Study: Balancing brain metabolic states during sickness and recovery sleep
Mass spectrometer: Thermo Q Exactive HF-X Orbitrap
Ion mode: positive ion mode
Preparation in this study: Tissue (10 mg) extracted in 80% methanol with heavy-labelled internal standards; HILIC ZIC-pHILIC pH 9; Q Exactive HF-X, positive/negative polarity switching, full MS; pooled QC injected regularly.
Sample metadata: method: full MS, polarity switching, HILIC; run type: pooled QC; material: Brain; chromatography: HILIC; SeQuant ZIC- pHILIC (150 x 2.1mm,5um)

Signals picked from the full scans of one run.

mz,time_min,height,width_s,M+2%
126.0662,22.89,3.1e5,5,-
136.0869,22.89,2.6e5,6,-
167.0927,22.89,2.5e5,5,-
239.1388,22.99,4.7e6,13,-
104.0705,23.01,3.3e6,7,-
194.0845,23.01,2.5e6,15,-
114.0662,23.10,5.2e6,13,-
85.0760,23.10,1.1e6,5,-
154.9902,23.14,1.1e6,6,-
98.0713,23.14,9.8e5,9,-
171.1127,23.20,4.0e6,37,-
104.0705,23.20,3.7e6,9,-
239.1388,23.24,4.7e6,11,-
194.0845,23.24,2.8e6,9,-
85.0760,23.26,7.0e5,5,-
125.0709,23.27,3.8e6,174,-
104.0705,23.27,3.6e6,7,-
130.1590,23.27,1.9e6,23,-
132.1019,23.27,1.4e6,29,-
136.0215,23.27,1.2e6,39,-
239.1388,23.31,4.6e6,5,-
114.0662,23.39,5.0e6,57,-
171.1128,23.39,4.2e6,10,-
85.0760,23.39,1.6e6,7,-
103.0866,23.39,5.1e5,7,-
239.1388,23.43,4.6e6,10,-
104.0706,23.43,3.8e6,10,-
110.0713,23.47,5.2e5,6,-
126.1026,23.47,3.8e5,8,-
122.0712,23.47,3.2e5,6,-
98.0713,23.48,9.9e5,5,-
112.0869,23.48,6.3e5,5,-
85.0760,23.48,5.0e5,5,-
239.1388,23.56,4.4e6,5,-
154.9902,23.56,3.7e5,10,-
135.1015,23.60,3.2e6,225,-
124.0969,23.62,1.6e6,7,-
194.0845,23.69,3.1e6,24,-
239.1388,23.77,4.8e6,14,-
125.0709,23.77,4.2e6,27,-
